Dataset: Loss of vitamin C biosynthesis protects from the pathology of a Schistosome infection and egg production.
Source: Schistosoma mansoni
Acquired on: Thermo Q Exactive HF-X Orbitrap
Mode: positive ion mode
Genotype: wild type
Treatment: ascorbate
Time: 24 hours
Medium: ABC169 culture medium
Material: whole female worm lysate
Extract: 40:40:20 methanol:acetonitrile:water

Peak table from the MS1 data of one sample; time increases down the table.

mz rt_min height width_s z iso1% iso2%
370.072 9.42 3.8e5 18 1 17 15
449.075 9.42 1.9e5 15 - - -
303.046 9.42 1.8e5 13 - - -
499.223 9.42 1.0e5 9 - - -
804.185 9.42 9.9e4 16 - - -
353.205 9.42 9.5e4 44 - - -
365.104 9.42 9.1e4 28 - - -
377.166 9.42 6.8e4 10 - - -
448.117 9.42 5.6e4 33 - - -
185.092 9.42 4.4e4 10 - - -
75.100 9.42 4.3e4 9 - - -
82.052 9.44 8.2e4 64 - - -
616.254 9.46 1.1e5 12 - - -
333.167 9.46 8.3e4 17 - - -
239.148 9.46 7.2e4 58 - - -
158.922 9.48 1.4e5 17 - - -
602.237 9.48 1.2e5 13 - - -
74.060 9.48 1.0e5 13 - - -
804.306 9.48 7.6e4 10 - - -
209.153 9.48 6.0e4 7 - - -
211.107 9.48 5.1e4 18 - - -
403.179 9.50 6.9e4 31 - - -
471.217 9.50 6.9e4 9 - - -
172.116 9.50 6.7e4 40 - - -
400.146 9.50 5.2e4 8 - - -
194.966 9.50 4.5e4 5 - - -
134.044 9.50 4.4e4 14 - - -
156.080 9.52 1.8e5 23 - - -
376.170 9.52 1.7e5 12 - - -
189.073 9.52 9.2e4 29 - - -
304.078 9.52 8.5e4 8 - - -
1013.313 9.52 7.2e4 18 - - -
346.046 9.52 6.8e4 9 - - -
386.130 9.52 6.0e4 9 - - -
155.154 9.52 5.7e4 9 - - -
408.027 9.54 1.2e5 20 - - -
178.992 9.54 8.9e4 10 - - -
123.058 9.54 5.8e4 6 - - -
391.283 9.54 5.4e4 7 - - -
113.034 9.54 4.3e4 12 - - -
590.424 9.56 8.2e4 21 - - -
166.051 9.56 6.4e4 10 - - -
105.070 9.56 5.0e4 10 - - -
98.984 9.58 1.6e6 7 - - -
212.101 9.58 2.5e5 26 - - -
156.113 9.58 1.5e5 30 - - -
292.636 9.58 1.2e5 14 - - -
118.065 9.58 8.2e4 12 - - -
354.283 9.58 6.0e4 10 - - -
113.090 9.58 6.0e4 9 - - -
179.063 9.58 4.7e4 9 - - -
1008.359 9.60 9.3e4 22 1 48 -
316.211 9.60 4.9e4 9 - - -
199.001 9.60 4.8e4 12 - - -
145.049 9.60 4.3e4 7 - - -
305.000 9.61 3.0e5 15 - - -
402.020 9.61 2.7e5 13 - - -
727.120 9.61 1.5e5 6 - - -
193.133 9.61 9.4e4 40 - - -
360.995 9.61 9.3e4 13 - - -
72.081 9.61 7.2e4 32 - - -
465.143 9.61 6.4e4 15 - - -
148.097 9.61 6.3e4 9 - - -
227.060 9.61 6.1e4 13 - - -
153.040 9.61 5.8e4 9 - - -
152.056 9.63 2.5e6 10 1 4 -
405.008 9.63 1.9e6 9 1 10 -
207.005 9.63 1.3e6 8 - - -
278.063 9.63 1.3e6 10 1 5 -
261.036 9.63 7.5e5 10 - - -
386.046 9.63 7.3e5 14 1 14 -
243.026 9.63 7.0e5 10 - - -
293.097 9.63 4.0e5 8 - - -
584.086 9.63 3.7e5 12 1 21 -
298.992 9.63 3.6e5 10 - - -
374.154 9.63 3.2e5 26 - - -
97.028 9.63 3.2e5 12 - - -
320.974 9.63 2.5e5 14 - - -
521.065 9.63 2.4e5 9 - - -
201.983 9.63 1.5e5 15 - - -
424.001 9.63 1.2e5 12 - - -
316.082 9.63 1.2e5 7 - - -
543.046 9.63 1.1e5 9 - - -
156.114 9.63 1.1e5 30 - - -
356.057 9.63 1.0e5 9 - - -
366.139 9.63 9.2e4 17 - - -
362.155 9.63 8.6e4 8 - - -
624.092 9.63 8.2e4 10 - - -
442.964 9.63 8.0e4 13 - - -
626.998 9.63 7.9e4 10 - - -
367.065 9.63 6.9e4 21 - - -
950.600 9.63 6.8e4 5 - - -
260.052 9.63 5.4e4 6 - - -
346.046 9.63 5.0e4 15 - - -
156.069 9.63 4.4e4 14 - - -
170.096 9.63 4.2e4 23 - - -
98.984 9.65 2.3e6 6 - - -
283.018 9.65 1.9e6 13 1 6 -
538.125 9.65 9.1e5 12 1 23 8
109.028 9.65 4.8e5 10 - - -
422.034 9.65 2.5e5 12 - - -
589.041 9.65 1.7e5 14 - - -
665.037 9.65 1.2e5 6 - - -
212.039 9.65 9.9e4 9 - - -
646.074 9.65 9.7e4 7 - - -
166.049 9.65 9.4e4 85 - - -
875.965 9.65 9.1e4 16 - - -
605.015 9.65 8.7e4 6 - - -
581.003 9.65 8.2e4 7 - - -
128.107 9.65 7.1e4 12 - - -
121.065 9.65 6.4e4 23 - - -
133.061 9.65 6.1e4 10 - - -
140.010 9.67 3.0e5 13 - - -
426.990 9.67 2.7e5 12 - - -
360.139 9.67 7.4e4 15 - - -
322.077 9.67 5.6e4 6 - - -
212.164 9.67 5.2e4 13 - - -
336.948 9.67 5.1e4 14 - - -
560.107 9.69 1.7e5 10 - - -
584.264 9.69 1.7e5 18 - - -
157.073 9.69 1.6e5 13 - - -
565.029 9.69 9.7e4 10 - - -
94.065 9.69 9.0e4 17 - - -
208.008 9.69 7.6e4 13 - - -
190.049 9.69 7.4e4 18 - - -
362.166 9.69 6.6e4 6 - - -
284.221 9.69 6.4e4 14 - - -
118.078 9.69 4.8e4 9 - - -
663.451 9.69 4.2e4 30 - - -
659.258 9.71 6.3e4 9 - - -
544.233 9.71 6.2e4 10 - - -
82.065 9.71 5.8e4 7 - - -
373.227 9.71 5.0e4 15 - - -
88.076 9.73 1.8e6 166 - - -
156.089 9.73 5.2e4 16 - - -
156.040 9.75 1.2e5 32 - - -
137.045 9.75 7.5e4 8 - - -
199.107 9.75 6.7e4 30 - - -
391.283 9.75 6.4e4 25 - - -
160.901 9.75 5.0e4 7 - - -
216.122 9.75 5.0e4 14 - - -
391.145 9.75 4.5e4 15 - - -
875.603 9.77 1.4e5 12 - - -
156.072 9.77 1.3e5 6 - - -
114.073 9.77 8.0e4 36 - - -
202.180 9.77 7.6e4 43 - - -
178.035 9.77 4.9e4 14 - - -
124.087 9.79 3.4e5 31 - - -
212.089 9.79 2.1e5 7 - - -
126.102 9.79 1.2e5 29 - - -
156.041 9.79 1.1e5 24 - - -
213.123 9.79 6.7e4 35 - - -
950.820 9.81 1.2e5 7 - - -
252.144 9.81 9.7e4 37 - - -
139.050 9.81 6.4e4 26 - - -
235.080 9.81 6.2e4 20 - - -
165.051 9.83 1.7e6 6 - - -
181.028 9.83 1.4e6 6 - - -
277.102 9.83 3.9e5 7 - - -
212.089 9.83 3.1e5 9 - - -
226.179 9.83 2.4e5 47 - - -
194.084 9.83 2.0e5 22 - - -
248.010 9.83 1.3e5 9 - - -
167.081 9.83 1.0e5 22 - - -
156.081 9.83 8.0e4 7 - - -
105.074 9.83 7.7e4 39 - - -
239.138 9.83 7.3e4 37 - - -
87.092 9.83 7.1e4 14 - - -
156.065 9.83 5.9e4 25 - - -
316.082 9.83 5.4e4 6 - - -
127.123 9.83 4.8e4 6 - - -
372.100 9.85 1.5e5 45 - - -
118.064 9.85 6.5e4 5 - - -
143.081 9.86 8.7e4 53 - - -
77.816 9.86 5.5e4 50 - - -
91.054 9.88 4.0e5 374 - - -
552.955 9.88 2.9e5 13 - - -
206.077 9.88 2.3e5 17 - - -
551.966 9.88 2.3e5 16 - - -
213.093 9.88 1.3e5 16 - - -
320.108 9.88 1.3e5 12 - - -
195.122 9.88 1.1e5 17 - - -
151.096 9.88 9.1e4 13 - - -
373.228 9.88 8.0e4 13 - - -
382.043 9.88 7.7e4 73 - - -
155.081 9.88 7.1e4 26 - - -
209.153 9.88 6.8e4 37 - - -
215.093 9.88 6.8e4 10 - - -
627.199 9.90 3.0e5 13 - - -
212.100 9.90 2.7e5 12 - - -
627.947 9.90 2.0e5 14 1 24 -
199.039 9.90 1.8e5 11 - - -
225.395 9.90 1.6e5 30 - - -
508.214 9.90 1.2e5 13 - - -
313.175 9.90 8.3e4 58 - - -
127.000 9.90 6.7e4 10 - - -
354.284 9.90 4.9e4 18 - - -
545.958 9.92 5.3e5 15 - - -
589.008 9.92 4.0e5 10 1 27 14
293.097 9.92 3.9e5 10 - - -
212.139 9.92 1.9e5 28 - - -
213.159 9.92 1.4e5 36 - - -
507.794 9.92 1.1e5 10 - - -
563.921 9.92 1.1e5 15 - - -
963.064 9.92 1.0e5 13 - - -
373.097 9.92 9.4e4 16 - - -
525.029 9.92 9.1e4 11 - - -
399.112 9.92 8.2e4 12 - - -
190.107 9.92 6.3e4 53 - - -
149.070 9.92 5.9e4 17 - - -
190.049 9.92 5.4e4 7 - - -
586.974 9.94 5.4e5 9 1 14 -
263.087 9.94 5.3e5 8 - - -
567.927 9.94 3.6e5 16 1 25 17
222.054 9.94 2.5e5 8 - - -
546.997 9.94 2.4e5 13 1 24 -
313.142 9.94 2.0e5 32 - - -
239.105 9.94 1.9e5 10 - - -
410.026 9.94 1.6e5 8 - - -
102.034 9.94 1.6e5 8 - - -
94.045 9.94 1.6e5 21 - - -
573.934 9.94 1.4e5 15 - - -
224.128 9.94 1.2e5 13 - - -
507.787 9.94 1.2e5 11 - - -
126.999 9.94 1.0e5 11 - - -
145.097 9.94 9.0e4 13 - - -
269.107 9.94 7.8e4 60 - - -
567.968 9.94 6.4e4 16 - - -
628.001 9.94 6.2e4 10 - - -
141.065 9.94 5.8e4 11 - - -
238.164 9.94 5.3e4 13 - - -
181.028 9.96 2.5e6 10 1 5 -
551.953 9.96 1.2e6 13 - - -
1036.967 9.96 3.9e5 11 1 46 23
1014.997 9.96 3.7e5 10 1 27 -
377.129 9.96 3.2e5 15 - - -
212.089 9.96 2.6e5 6 - - -
183.061 9.96 2.3e5 13 - - -
553.951 9.96 1.8e5 15 - - -
136.021 9.96 1.8e5 8 - - -
204.995 9.96 1.7e5 20 - - -
154.005 9.96 1.3e5 16 - - -
248.058 9.96 1.2e5 7 - - -
611.976 9.96 1.0e5 11 - - -
124.024 9.96 9.9e4 10 - - -
601.950 9.96 9.2e4 10 - - -
591.981 9.96 8.4e4 14 - - -
109.101 9.96 8.4e4 16 - - -
225.042 9.96 8.1e4 45 - - -
134.044 9.96 7.1e4 9 - - -
145.133 9.96 6.9e4 21 - - -
671.911 9.96 5.1e4 17 - - -
175.144 9.98 3.5e5 21 - - -
140.002 9.98 2.5e5 15 - - -
212.152 9.98 1.7e5 16 - - -
221.084 9.98 1.5e5 8 - - -
307.083 9.98 1.4e5 17 - - -
214.099 9.98 1.4e5 23 - - -
279.092 9.98 9.4e4 100 - - -
206.992 9.98 8.0e4 23 - - -
113.034 9.98 4.8e4 9 - - -
669.077 10.00 1.7e5 17 - - -
589.909 10.00 1.4e5 15 - - -
567.940 10.00 1.3e5 21 - - -
306.092 10.00 1.3e5 13 - - -
118.083 10.00 1.2e5 9 - - -
194.081 10.00 8.5e4 46 - - -
72.044 10.00 8.4e4 92 - - -
340.080 10.00 8.1e4 8 - - -
87.055 10.00 7.6e4 7 - - -
213.093 10.00 6.7e4 48 - - -
185.092 10.00 6.3e4 15 - - -
649.930 10.00 5.4e4 14 - - -
671.072 10.02 9.3e4 13 - - -
166.054 10.02 8.2e4 17 - - -
82.065 10.02 6.9e4 15 - - -
546.960 10.02 5.6e4 15 - - -
836.613 10.02 5.5e4 13 - - -
249.071 10.04 1.0e6 10 1 11 -
271.053 10.04 9.9e4 12 - - -
211.107 10.04 9.1e4 14 - - -
225.398 10.04 8.1e4 9 - - -
87.092 10.04 7.8e4 23 - - -
87.044 10.04 6.8e4 32 - - -
912.003 10.04 6.0e4 7 - - -
421.173 10.04 4.7e4 8 - - -
875.601 10.06 6.7e4 9 - - -
309.165 10.08 4.8e5 17 1 17 -
195.977 10.08 1.3e5 13 - - -
613.157 10.09 1.7e6 13 1 24 7
405.008 10.09 1.1e6 12 1 9 -
234.076 10.09 8.6e5 21 - - -
250.050 10.09 7.7e5 21 - - -
422.034 10.09 6.4e5 10 1 13 -
744.080 10.09 3.2e5 15 1 35 -
635.139 10.09 2.0e5 10 - - -
97.028 10.09 1.7e5 15 - - -
157.073 10.09 1.1e5 27 - - -
273.144 10.09 7.7e4 8 - - -
189.073 10.09 7.5e4 18 - - -
426.990 10.11 3.0e5 10 - - -
442.963 10.11 1.4e5 12 - - -
74.061 10.11 8.7e4 14 - - -
448.972 10.11 8.5e4 9 - - -
346.046 10.11 6.6e4 12 - - -
366.139 10.11 6.4e4 22 - - -
316.082 10.11 6.2e4 6 - - -
128.953 10.13 1.6e5 16 - - -
363.113 10.13 1.3e5 16 - - -
464.946 10.13 6.6e4 8 - - -
199.107 10.13 6.6e4 8 - - -
403.178 10.13 5.5e4 13 - - -
471.217 10.15 2.0e5 13 - - -
156.113 10.15 1.3e5 16 - - -
238.037 10.15 8.7e4 10 - - -
202.107 10.15 7.7e4 29 - - -
155.081 10.15 7.7e4 12 - - -
212.104 10.15 6.0e4 7 - - -
122.106 10.15 4.4e4 15 - - -
556.136 10.17 2.4e5 10 - - -
142.948 10.17 1.0e5 20 - - -
178.058 10.17 6.3e4 7 - - -
123.080 10.17 6.1e4 14 - - -
81.070 10.19 9.8e4 18 - - -
104.992 10.19 7.8e4 18 - - -
811.601 10.19 4.5e4 15 - - -
359.027 10.19 4.0e4 9 - - -
444.030 10.21 1.1e6 10 1 13 -
426.006 10.21 1.8e5 10 - - -
152.056 10.21 1.5e5 10 - - -
78.956 10.21 1.2e5 28 - - -
330.072 10.21 9.9e4 53 - - -
89.079 10.21 8.8e4 22 - - -
132.076 10.21 7.3e4 14 - - -
634.052 10.21 6.7e4 6 - - -
164.930 10.21 5.7e4 8 - - -
297.082 10.21 5.4e4 12 - - -
128.107 10.21 5.3e4 24 - - -
112.075 10.21 4.9e4 6 - - -
144.927 10.23 1.7e5 17 - - -
126.102 10.23 1.0e5 23 - - -
160.901 10.23 8.3e4 12 - - -
94.929 10.23 6.4e4 15 - - -
612.070 10.23 6.1e4 6 - - -
141.065 10.23 5.4e4 31 - - -
162.034 10.23 5.4e4 12 - - -
481.987 10.23 5.3e4 10 - - -
72.081 10.23 5.1e4 12 - - -
404.024 10.25 7.9e5 12 1 9 -
590.087 10.25 4.1e5 10 1 21 -
152.070 10.25 1.8e5 22 - - -
112.050 10.25 1.5e5 21 - - -
909.935 10.25 1.2e5 14 - - -
118.084 10.25 1.0e5 10 - - -
156.081 10.25 9.4e4 7 - - -
156.083 10.25 7.8e4 9 - - -
142.086 10.25 7.4e4 32 - - -
175.089 10.25 6.4e4 7 - - -
466.012 10.27 2.1e5 10 - - -
744.492 10.27 8.8e4 9 - - -
246.937 10.27 7.7e4 17 - - -
216.123 10.27 4.9e4 13 - - -
910.048 10.29 9.9e4 16 - - -
164.131 10.29 7.0e4 15 - - -
909.830 10.31 1.1e5 13 - - -
127.123 10.31 1.1e5 10 - - -
156.041 10.31 1.0e5 13 - - -
818.842 10.31 9.1e4 16 - - -
87.055 10.31 7.1e4 29 - - -
331.044 10.31 5.3e4 10 - - -
206.152 10.33 2.6e5 21 - - -
164.920 10.33 1.4e5 9 - - -
230.963 10.33 1.1e5 17 - - -
228.232 10.33 7.5e4 24 - - -
185.092 10.33 6.5e4 36 - - -
388.127 10.33 4.4e4 14 - - -
170.096 10.33 4.2e4 18 - - -
744.769 10.34 2.1e5 13 - - -
819.145 10.34 1.4e5 10 - - -
365.206 10.34 9.5e4 10 - - -
746.678 10.34 9.3e4 12 - - -
148.039 10.34 6.7e4 16 - - -
212.114 10.34 6.5e4 14 - - -
157.097 10.34 6.4e4 33 - - -
108.044 10.34 5.4e4 13 - - -
354.284 10.34 5.3e4 22 - - -
251.069 10.34 5.2e4 17 - - -
208.135 10.34 4.4e4 7 - - -
450.017 10.34 3.8e4 14 - - -
124.087 10.36 2.8e5 17 - - -
160.060 10.36 2.3e5 18 - - -
346.331 10.36 2.2e5 82 - - -
744.952 10.36 2.1e5 6 - - -
212.089 10.36 2.0e5 14 - - -
212.037 10.36 1.8e5 9 - - -
819.043 10.36 1.8e5 10 - - -
819.242 10.36 1.8e5 7 - - -
310.200 10.36 1.6e5 16 - - -
383.217 10.36 1.4e5 9 - - -
818.945 10.36 1.3e5 9 2 91 -
